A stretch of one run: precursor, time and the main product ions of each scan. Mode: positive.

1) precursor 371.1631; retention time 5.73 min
371.1643:100 328.1936:8 100.0720:7 116.0673:7 369.3022:7 84.0817:6 194.0906:6 297.6721:6 353.1874:6 360.2428:6 255.1914:6 93.0662:5 355.2902:5 123.0457:5 206.1919:4 240.2687:4 102.0537:4 259.2412:4

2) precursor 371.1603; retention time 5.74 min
371.1602:100 141.1671:9 369.2103:9 125.0936:8 347.2042:8 264.1409:8 96.0856:7 138.0263:7 271.9342:7 299.0871:7 254.2630:6 302.1996:6 346.2080:6 183.0464:6 251.2006:6 195.1718:5 317.2894:5 178.9082:5

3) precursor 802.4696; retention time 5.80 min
476.2723:100 433.2360:60 313.2720:22 454.3024:20 281.2394:12 177.1074:12 744.3721:11 800.4146:11 741.7255:10 625.3599:9 731.4231:9 314.2783:9 432.2986:9 477.2746:8 209.1291:8 449.2053:8 371.1687:8 641.3820:8

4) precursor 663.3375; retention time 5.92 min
663.3344:100 89.0588:12 543.3867:12 661.4077:8 583.4442:8 660.4873:6 133.0869:5 285.2171:5 544.3931:4 107.0512:4 661.4739:4 660.3983:3 607.3125:3 124.0821:3 645.4009:3 633.6484:3 171.1369:3 351.1873:3

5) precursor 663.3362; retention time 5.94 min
663.3362:100 583.4475:14 543.3818:12 133.0836:12 661.4442:10 660.4820:8 89.0600:8 239.0813:6 124.0858:5 297.2357:5 177.1122:5 526.0356:5 327.1607:4 190.1208:4 191.1068:4 111.1118:4 284.2236:4 311.1702:4

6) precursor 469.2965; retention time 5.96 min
155.0108:100 469.2993:37 173.0200:28 214.1898:22 328.2908:19 229.0458:16 353.1598:16 451.3209:15 327.2961:14 467.2825:13 431.9160:11 151.0730:10 213.1846:10 385.1738:10 467.2126:10 273.1969:9 347.2117:8 395.2499:8

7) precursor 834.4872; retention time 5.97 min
737.5033:100 738.5120:38 739.5048:12

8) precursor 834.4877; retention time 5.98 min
737.5042:100 738.5086:30 739.5112:8 719.4919:5 733.5565:5 199.1658:4

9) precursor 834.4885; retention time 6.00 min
737.5029:100 738.5061:32 739.5117:9

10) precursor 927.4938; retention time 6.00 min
927.4923:100 826.5594:52 827.5602:17 925.4520:15 825.5538:11 807.5479:10 867.4180:10 828.5692:8 808.5390:7 848.5971:6 847.5818:6 924.0259:5 143.0831:4 485.2256:4 205.1233:4 133.0813:4 456.2419:4 669.3219:4

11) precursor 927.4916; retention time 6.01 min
927.4933:100 826.5584:39 827.5681:30 825.5648:13 925.4371:8 847.6089:7 807.5369:5 484.2246:5 848.6144:4 923.4869:4 171.1159:4 425.2719:4 865.4280:4 133.0832:4 739.3925:3 183.1499:3 805.4004:3 809.5488:3

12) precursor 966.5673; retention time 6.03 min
869.5817:100 870.5872:45 871.5875:13 865.6323:7

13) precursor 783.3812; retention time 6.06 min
783.3801:100 781.3992:93 723.3703:32 663.3450:31 721.3737:22 120.0882:17 133.0837:17 543.3132:17 227.1774:14 781.3408:14 298.1697:13 483.3058:12 683.4153:12 157.1066:12 185.1317:12 299.0037:12 775.4695:12 732.9460:12

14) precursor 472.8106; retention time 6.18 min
227.2003:100 228.2036:20 133.0846:17 89.0590:12 183.1753:8 177.1148:7

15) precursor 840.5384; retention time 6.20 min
840.5386:100 227.1998:7 837.5029:6 838.0063:5 228.2040:4 836.5848:4 639.3574:3 838.5063:3 837.5951:2 839.0081:1

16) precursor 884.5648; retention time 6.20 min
884.5640:100 227.2011:8 228.2036:5 882.0317:3 880.6144:3 683.3797:3 881.5252:3 882.5206:3 89.0586:2 881.6151:2 229.2060:1 133.0889:1

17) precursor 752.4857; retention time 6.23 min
752.4865:100 359.2943:7 749.4516:3 227.2005:3 551.3034:3 228.2045:2 749.9506:2 748.5332:2 360.2975:2

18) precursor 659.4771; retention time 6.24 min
227.2003:100 659.4781:25 641.4480:15 228.2036:15 133.0856:7 89.0595:5 642.4523:5

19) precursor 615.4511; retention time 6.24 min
227.2004:100 228.2039:15 615.4523:12 597.4213:11 133.0858:5 89.0593:4

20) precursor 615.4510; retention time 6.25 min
227.2003:100 615.4513:18 597.4212:17 228.2037:16 598.4247:7 133.0855:5 89.0593:5

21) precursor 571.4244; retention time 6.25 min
227.2003:100 228.2037:15 553.3965:14 571.4257:8 554.3986:4 133.0856:4

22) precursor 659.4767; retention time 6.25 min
227.2002:100 659.4775:16 228.2034:15 641.4472:10 89.0596:5 133.0858:5

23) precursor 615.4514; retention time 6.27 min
227.2004:100 228.2035:15 615.4502:12 597.4207:12 133.0854:5 89.0595:5

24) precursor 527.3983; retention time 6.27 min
227.2002:100 228.2035:16 509.3686:14 527.3983:5 510.3716:5

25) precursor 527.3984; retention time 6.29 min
227.2003:100 509.3689:15 228.2039:15 510.3735:5 527.3991:5

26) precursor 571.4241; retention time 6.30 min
227.2003:100 553.3943:15 228.2036:14 571.4253:9 133.0855:4 554.3992:4

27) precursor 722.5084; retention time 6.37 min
722.5111:100 133.0856:31 665.3555:30 719.4886:29 720.4304:24 89.0611:24 720.5008:17 121.0980:16 705.4690:15 719.4162:13 291.2278:13 209.1141:13 177.1137:12 165.0897:11 221.1378:10 147.0847:9 85.1006:8 103.0369:8

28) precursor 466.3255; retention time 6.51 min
466.3318:100 463.3031:90 294.3157:63 464.3047:30 295.3177:23 407.2336:17 155.0124:15 283.1732:12 89.0582:12 425.2995:11 227.2021:9 247.1477:9 117.0670:8 223.1728:7 294.2690:7 83.0873:6 122.0280:6 345.2416:6

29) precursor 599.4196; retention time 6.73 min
227.2008:100 599.4149:21 228.2034:18 255.2306:7

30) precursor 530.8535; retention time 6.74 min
255.2316:100 529.2997:46 256.2367:22 133.0846:16 530.8549:11 89.0605:10 522.3326:9 177.1133:8 457.2739:6 522.8402:5 315.2183:5

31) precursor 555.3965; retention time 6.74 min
227.1996:100 228.2043:21 255.2313:20 555.3973:12 553.2976:6 256.2334:5 133.0854:5

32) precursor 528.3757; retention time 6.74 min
255.2309:100 89.0587:16 133.0850:14 256.2323:13 457.2749:8 509.4039:7 526.3490:6 227.1994:6 526.3178:6 458.2813:6 90.0637:5 526.4294:5 377.2068:5 210.1148:5 132.0871:4 231.1304:4

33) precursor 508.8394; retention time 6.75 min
255.2315:100 227.2001:43 256.2328:14 133.0844:10 177.1102:7 228.2028:7 89.0581:7 507.2893:6 257.2369:4

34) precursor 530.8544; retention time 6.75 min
255.2319:100 529.2988:59 89.0590:19 256.2379:19 457.2787:10 133.0850:9 522.3375:7 519.8727:6 232.1271:5 530.8514:5 522.8459:5 102.0658:4

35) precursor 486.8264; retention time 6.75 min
255.2327:100 256.2364:19 485.2761:13 89.0576:5 133.0838:5 211.2032:5 315.2169:5 232.1251:4 478.8256:4

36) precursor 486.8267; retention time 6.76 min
255.2315:100 485.2751:19 256.2346:13 133.0852:9 89.0590:8 211.2063:6 413.2505:5 478.8153:4

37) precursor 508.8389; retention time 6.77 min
227.2003:100 255.2309:88 256.2357:24 228.2032:10 507.2927:10 89.0602:7 211.2036:7 500.3229:6 257.2392:4

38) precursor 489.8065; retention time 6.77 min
255.2315:100 489.8042:59 487.3593:22 256.2322:20 227.1985:16 177.1127:9 89.0606:6 257.2404:5 133.0867:5 487.3157:5 478.8095:4 166.0878:4

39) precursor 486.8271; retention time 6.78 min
255.2318:100 485.2731:22 256.2357:21 89.0598:12 133.0855:5 166.0924:5 478.3167:5 478.8183:5 413.2529:5 177.1125:4 211.2105:4 188.1019:4

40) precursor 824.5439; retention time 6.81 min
824.5443:100 255.2318:5 256.2345:5 820.5928:3 595.3348:2 257.2379:2 821.5979:1 596.3360:1

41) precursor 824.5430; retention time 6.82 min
824.5436:100 255.2314:4 595.3304:3 256.2358:3 820.5942:3 257.2384:2 821.5945:1

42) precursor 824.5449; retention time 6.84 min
824.5433:100 256.2356:4 255.2320:4 820.5956:3 595.3376:2 821.5946:1

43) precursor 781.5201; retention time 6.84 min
779.5140:100 781.5198:11

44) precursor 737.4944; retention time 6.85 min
735.4881:100 737.4948:10

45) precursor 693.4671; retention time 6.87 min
691.4608:100 693.4665:10

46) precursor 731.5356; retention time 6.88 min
255.2317:100 256.2348:17 731.5365:17 133.0855:6 713.5048:6 89.0595:6

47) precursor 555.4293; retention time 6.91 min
255.2315:100 256.2347:18 537.3990:15 555.4281:7 538.4041:5

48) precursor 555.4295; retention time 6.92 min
255.2316:100 256.2348:18 537.4000:13 555.4281:5

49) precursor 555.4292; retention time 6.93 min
255.2312:100 537.3993:20 256.2350:16 555.4293:8 538.4023:6

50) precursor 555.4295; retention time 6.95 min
255.2314:100 256.2354:18 537.3994:17 555.4297:6 538.4049:5

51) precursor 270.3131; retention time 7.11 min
270.3149:100 85.0957:10 109.0958:6 268.2554:5 228.2350:5 210.1232:4

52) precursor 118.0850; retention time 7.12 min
118.0857:100 117.0670:10 117.1047:6

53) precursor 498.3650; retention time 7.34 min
283.2631:100 284.2668:15 133.0887:6 239.2369:5

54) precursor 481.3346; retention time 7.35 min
283.2628:100 133.0854:22 89.0596:21 284.2667:16 177.1115:9 239.2344:8 479.3326:6 178.1174:4

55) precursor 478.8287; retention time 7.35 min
283.2624:100 89.0588:20 284.2640:13 133.0853:10 177.1136:6 95.0843:5

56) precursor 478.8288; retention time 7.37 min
283.2619:100 133.0848:16 284.2662:12 89.0592:11 239.2356:8 221.1410:6 177.1121:5 85.1024:5 188.1025:4

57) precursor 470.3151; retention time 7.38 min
283.2624:100 470.3176:20 239.2372:12 284.2693:10 177.1122:9 133.0857:7 89.0577:6 254.1462:5 177.1500:4 467.2918:4 397.2517:4

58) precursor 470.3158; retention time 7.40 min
283.2630:100 133.0838:14 254.1333:8 89.0615:7 139.1129:6 415.3335:6 289.1560:5 377.2147:5 177.1099:5 113.1317:4 188.1087:4 210.1016:4 243.1483:4 465.7814:4

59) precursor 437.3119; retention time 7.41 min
283.2628:100 98.9840:44 133.0846:19 89.0583:13 434.7858:9 177.1140:9 239.2349:8 137.1331:7 284.2618:7 265.1628:6 377.2636:6 196.0836:5 307.6706:5 152.0630:4 97.1021:4 199.1236:4 219.1245:4 221.1402:4

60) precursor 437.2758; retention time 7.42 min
283.2594:100 133.0878:61 98.9831:39 284.2653:32 177.1107:31 89.0616:19 377.2618:15 240.1132:14 372.1191:14 435.3193:14 435.2773:13 131.0752:12 318.1933:12 123.0294:11 233.0725:11 378.2680:11 434.7650:11 239.2445:11

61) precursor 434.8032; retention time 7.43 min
283.2644:100 98.9833:46 133.0881:19 137.1315:17 284.2656:14 235.2427:13 285.2708:12 172.0836:10 130.0572:10 346.2311:9 243.1524:9 83.0081:8 89.0615:8 135.1201:8 287.1564:8 123.0401:8 315.1126:8 367.1537:8

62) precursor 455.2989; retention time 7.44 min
455.2991:100 85.0881:10 83.0847:9 165.0962:9 255.2468:8 313.2781:8 347.7545:8 98.9835:7 295.1950:7 313.2540:7 329.1978:7 305.2455:7 385.2222:7 109.0970:6 264.1809:6 250.1842:6 448.8008:6 453.3199:6

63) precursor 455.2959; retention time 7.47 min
455.2990:100 98.9830:19 283.2592:15 419.2522:10 284.1354:10 150.1285:9 332.2664:8 437.3656:8 327.1946:7 258.0836:7 333.2464:6 439.3178:6 143.1031:6 453.3201:6 207.1132:5 120.0806:4

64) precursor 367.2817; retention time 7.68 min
367.2799:100 320.1523:10 124.1160:10 259.2131:9 257.2208:9 148.9938:8 129.0705:7 159.1210:7 299.0713:6 161.1473:6 343.8362:6 365.1703:6 184.8809:6 273.2610:6 163.0160:6 239.0440:5 349.1735:4 365.2873:4

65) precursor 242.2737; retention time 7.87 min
85.1013:100 227.1650:34 155.1766:24 201.1097:24

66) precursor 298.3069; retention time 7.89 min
256.2621:100 257.2678:24 83.0867:9 258.2654:6 102.0918:6 253.1930:5

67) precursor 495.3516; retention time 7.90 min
311.2932:100 312.2983:38 89.0598:36 133.0854:31 177.1142:17 155.0963:6 221.1351:6 199.1239:4 87.0428:4

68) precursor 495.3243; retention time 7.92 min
495.3211:100 311.2951:53 89.0588:11 133.0838:10 177.1111:7 312.2977:7 155.0978:4 221.1387:4 267.2686:3 95.0852:2

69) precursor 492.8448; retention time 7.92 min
311.2941:100 312.2956:27 133.0865:13 89.0583:6 267.2689:6 221.1414:6 227.2032:5 265.1599:5 313.2966:5 177.1064:5 297.2808:5

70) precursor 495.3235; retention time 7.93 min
495.3241:100 311.2944:49 312.2966:12 133.0858:9 89.0599:6 177.1112:5 313.3011:3 221.1384:2 267.2692:2 98.9836:2

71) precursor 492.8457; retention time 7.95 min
311.2936:100 312.2992:18 177.1124:7 133.0838:7 109.0935:6 155.0984:5 188.1064:5 135.1186:4 287.8426:4 89.0592:4

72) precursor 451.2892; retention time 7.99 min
311.2928:100 177.1105:21 449.2969:17 265.1625:16 312.2935:12 89.0596:10 299.2535:10 117.0880:10 90.0625:10 321.1179:9 449.1630:9 309.1817:9 98.9843:8 207.0567:8 371.2342:8 221.1301:7 211.1483:6 233.0648:6

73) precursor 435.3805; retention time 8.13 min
98.9839:100 433.2965:16 116.9952:15 281.1106:14 417.3233:10 151.0796:10 373.3861:9 192.9786:8 198.9890:8 221.1042:8 120.0883:7 237.1526:7 199.1757:7 214.9841:7 196.9780:6 201.0990:6 268.1750:6 99.0602:6

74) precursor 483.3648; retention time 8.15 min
483.3657:100 309.2562:1 314.2829:1 117.0935:1 87.0406:1 458.6923:1 481.3899:1 135.1109:1 175.1419:1 143.1189:1 465.5158:1 481.8376:1 124.9989:1 85.1020:1 251.0717:1 311.7582:1 86.0953:1 191.1796:1

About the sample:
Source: Homo sapiens
MS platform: maXis
Preparation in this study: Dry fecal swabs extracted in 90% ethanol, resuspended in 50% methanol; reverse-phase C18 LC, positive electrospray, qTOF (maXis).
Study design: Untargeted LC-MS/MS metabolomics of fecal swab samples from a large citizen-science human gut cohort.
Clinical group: healthy
Extract: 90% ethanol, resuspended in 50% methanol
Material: feces
Dataset: AmericanGut3K dataset
